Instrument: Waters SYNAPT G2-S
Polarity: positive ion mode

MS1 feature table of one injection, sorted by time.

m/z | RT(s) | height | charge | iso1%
611.175 | 1358 | 9.0e2 | - | -
801.666 | 1358 | 6.4e2 | - | -
673.549 | 1358 | 8.2e2 | - | -
527.476 | 1358 | 6.1e2 | - | -
227.200 | 1359 | 1.2e3 | - | -
692.589 | 1359 | 8.2e2 | - | -
480.485 | 1359 | 7.9e2 | - | -
561.554 | 1359 | 6.1e2 | 1 | 36
384.333 | 1360 | 1.0e3 | - | -
661.536 | 1360 | 6.3e2 | - | -
673.559 | 1360 | 7.7e2 | 1 | 48
235.169 | 1361 | 7.8e2 | - | -
272.257 | 1361 | 6.3e2 | - | -
371.326 | 1362 | 6.6e2 | - | -
367.338 | 1365 | 7.6e2 | - | -
527.478 | 1365 | 8.3e2 | - | -
695.541 | 1366 | 7.2e2 | - | -
481.815 | 1367 | 1.1e3 | - | -
813.692 | 1367 | 9.6e2 | - | -
480.520 | 1367 | 8.4e2 | - | -
814.687 | 1367 | 1.1e3 | - | -
493.497 | 1367 | 1.2e3 | - | -
277.216 | 1367 | 8.4e2 | - | -
701.539 | 1367 | 7.8e2 | - | -
657.584 | 1367 | 7.5e2 | - | -
533.525 | 1367 | 7.0e2 | - | -
801.669 | 1367 | 6.1e2 | - | -
712.512 | 1368 | 1.2e3 | - | -
198.990 | 1368 | 7.0e2 | - | -
480.488 | 1368 | 7.0e2 | 1 | 45
612.188 | 1368 | 6.1e2 | - | -
97.969 | 1369 | 8.6e2 | - | -
816.712 | 1369 | 6.3e2 | - | -
300.289 | 1369 | 7.3e2 | - | -
787.669 | 1370 | 1.1e3 | - | -
313.329 | 1370 | 8.2e2 | - | -
458.277 | 1370 | 6.4e2 | - | -
514.536 | 1371 | 1.0e3 | - | -
493.539 | 1371 | 6.4e2 | - | -
479.524 | 1372 | 6.3e2 | - | -
521.525 | 1372 | 7.1e2 | - | -
711.500 | 1372 | 9.0e2 | - | -
833.246 | 1372 | 7.9e2 | - | -
645.548 | 1373 | 5.9e2 | - | -
505.491 | 1374 | 1.3e3 | - | -
957.567 | 1376 | 8.6e2 | 1 | 44
673.550 | 1376 | 8.3e2 | - | -
600.433 | 1376 | 6.2e2 | - | -
834.228 | 1376 | 8.1e2 | - | -
300.291 | 1376 | 7.5e2 | - | -
673.557 | 1376 | 6.4e2 | - | -
605.547 | 1376 | 6.1e2 | 1 | 46
956.584 | 1378 | 1.1e3 | - | -
816.699 | 1379 | 1.1e3 | - | -
164.043 | 1379 | 7.4e2 | - | -
939.589 | 1379 | 6.6e2 | 1 | 81
835.239 | 1379 | 7.3e2 | - | -
487.483 | 1379 | 6.2e2 | - | -
561.558 | 1382 | 7.0e2 | - | -
801.692 | 1382 | 1.2e3 | - | -
640.585 | 1382 | 6.4e2 | - | -
816.712 | 1382 | 6.3e2 | - | -
486.502 | 1383 | 9.6e2 | 1 | 42
531.512 | 1383 | 8.2e2 | - | -
935.626 | 1383 | 1.1e3 | - | -
338.343 | 1384 | 7.4e2 | - | -
237.079 | 1385 | 7.4e2 | - | -
507.509 | 1385 | 6.6e2 | - | -
814.682 | 1385 | 9.5e2 | - | -
334.337 | 1385 | 6.7e2 | - | -
630.615 | 1385 | 6.6e2 | - | -
683.599 | 1385 | 6.5e2 | - | -
296.294 | 1385 | 6.2e2 | - | -
833.240 | 1385 | 1.2e3 | - | -
109.102 | 1385 | 5.9e2 | - | -
695.536 | 1385 | 1.0e3 | 1 | 41
816.691 | 1386 | 9.3e2 | - | -
301.290 | 1386 | 8.3e2 | - | -
787.671 | 1386 | 1.0e3 | 1 | 67
275.166 | 1386 | 7.5e2 | - | -
452.492 | 1386 | 7.3e2 | - | -
701.545 | 1386 | 6.7e2 | - | -
305.304 | 1387 | 8.1e2 | - | -
471.291 | 1387 | 6.5e2 | - | -
507.552 | 1388 | 8.7e2 | - | -
579.532 | 1388 | 6.7e2 | - | -
600.428 | 1388 | 6.2e2 | - | -
677.510 | 1388 | 6.7e2 | - | -
712.502 | 1388 | 8.5e2 | - | -
480.487 | 1388 | 7.0e2 | - | -
533.527 | 1388 | 6.6e2 | - | -
766.653 | 1388 | 6.4e2 | - | -
656.587 | 1389 | 1.1e3 | 1 | 29
293.211 | 1389 | 1.1e3 | - | -
464.358 | 1389 | 8.7e2 | - | -
577.517 | 1389 | 7.3e2 | - | -
955.554 | 1389 | 6.9e2 | - | -
480.483 | 1390 | 1.0e3 | - | -
787.677 | 1390 | 7.0e2 | - | -
456.318 | 1390 | 6.1e2 | - | -
834.245 | 1390 | 7.1e2 | - | -
361.368 | 1393 | 6.4e2 | - | -
343.295 | 1395 | 9.9e2 | - | -
293.211 | 1395 | 9.0e2 | - | -
935.645 | 1395 | 7.2e2 | - | -
814.695 | 1396 | 6.1e2 | - | -
507.546 | 1396 | 7.4e2 | - | -
934.628 | 1396 | 6.8e2 | - | -
661.526 | 1396 | 6.7e2 | - | -
712.512 | 1397 | 1.0e3 | - | -
788.664 | 1397 | 6.2e2 | - | -
656.586 | 1397 | 8.9e2 | - | -
955.564 | 1397 | 7.6e2 | - | -
802.694 | 1397 | 7.0e2 | - | -
371.326 | 1398 | 6.4e2 | - | -
835.235 | 1398 | 7.2e2 | - | -
816.709 | 1398 | 1.3e3 | - | -
802.678 | 1398 | 1.1e3 | - | -
695.527 | 1399 | 8.8e2 | - | -
673.550 | 1399 | 8.5e2 | - | -
284.294 | 1399 | 6.6e2 | - | -
657.584 | 1399 | 7.2e2 | - | -
507.510 | 1399 | 6.7e2 | - | -
645.541 | 1400 | 7.8e2 | 1 | 55
692.585 | 1400 | 9.2e2 | - | -
788.659 | 1400 | 6.6e2 | 1 | 51
384.337 | 1400 | 6.3e2 | - | -
712.508 | 1400 | 1.1e3 | 1 | 48
787.674 | 1400 | 9.4e2 | - | -
695.543 | 1402 | 8.2e2 | - | -
479.522 | 1402 | 7.1e2 | - | -
303.304 | 1402 | 7.5e2 | - | -
692.591 | 1402 | 6.3e2 | - | -
612.188 | 1404 | 9.0e2 | - | -
481.818 | 1405 | 6.9e2 | 1 | 36
816.714 | 1407 | 7.6e2 | - | -
644.449 | 1407 | 6.2e2 | - | -
343.295 | 1409 | 7.6e2 | - | -
661.533 | 1409 | 7.9e2 | - | -
673.557 | 1409 | 6.1e2 | - | -
413.265 | 1409 | 9.7e2 | 1 | 24
695.541 | 1410 | 9.7e2 | - | -
493.532 | 1410 | 1.2e3 | - | -
537.163 | 1410 | 6.6e2 | - | -
677.509 | 1412 | 6.3e2 | 1 | 46
802.668 | 1412 | 6.2e2 | - | -
832.244 | 1412 | 1.1e3 | - | -
673.546 | 1412 | 8.5e2 | - | -
527.478 | 1412 | 7.0e2 | - | -
240.270 | 1412 | 6.9e2 | - | -
493.496 | 1412 | 1.1e3 | - | -
531.512 | 1412 | 8.3e2 | - | -
934.639 | 1412 | 7.8e2 | - | -
777.620 | 1412 | 7.0e2 | - | -
682.600 | 1412 | 6.7e2 | - | -
673.560 | 1412 | 6.2e2 | - | -
371.064 | 1413 | 6.4e2 | - | -
656.587 | 1413 | 1.0e3 | - | -
813.671 | 1413 | 8.4e2 | - | -
198.991 | 1413 | 6.7e2 | - | -
787.670 | 1414 | 1.2e3 | 1 | 36
536.163 | 1414 | 1.1e3 | - | -
561.558 | 1415 | 6.3e2 | - | -
533.528 | 1416 | 7.5e2 | - | -
604.597 | 1416 | 6.6e2 | - | -
515.477 | 1416 | 6.4e2 | - | -
501.501 | 1416 | 6.1e2 | - | -
657.573 | 1416 | 6.1e2 | - | -
501.461 | 1416 | 1.1e3 | - | -
834.226 | 1416 | 1.1e3 | - | -
645.544 | 1416 | 6.6e2 | - | -
494.499 | 1416 | 6.1e2 | - | -
692.586 | 1417 | 8.9e2 | 1 | 39
687.557 | 1417 | 7.0e2 | - | -
327.230 | 1417 | 7.0e2 | - | -
458.271 | 1417 | 6.7e2 | - | -
934.633 | 1417 | 6.4e2 | - | -
452.489 | 1417 | 6.2e2 | - | -
227.200 | 1417 | 1.0e3 | - | -
240.268 | 1417 | 7.7e2 | - | -
487.484 | 1417 | 7.3e2 | - | -
788.667 | 1417 | 6.9e2 | - | -
501.498 | 1417 | 6.2e2 | - | -
802.677 | 1418 | 1.2e3 | - | -
480.519 | 1418 | 7.6e2 | - | -
549.562 | 1418 | 6.2e2 | - | -
343.296 | 1418 | 8.1e2 | - | -
458.471 | 1419 | 1.0e3 | - | -
456.312 | 1419 | 8.9e2 | - | -
712.516 | 1419 | 8.3e2 | 1 | 66
355.069 | 1420 | 8.6e2 | - | -
645.539 | 1420 | 6.8e2 | - | -
527.482 | 1420 | 8.3e2 | - | -
481.820 | 1420 | 7.6e2 | - | -
531.508 | 1420 | 6.6e2 | - | -
787.678 | 1420 | 6.2e2 | 1 | 50
835.237 | 1420 | 6.0e2 | - | -
814.686 | 1425 | 8.8e2 | - | -
171.139 | 1425 | 6.0e2 | - | -
816.706 | 1426 | 1.2e3 | - | -
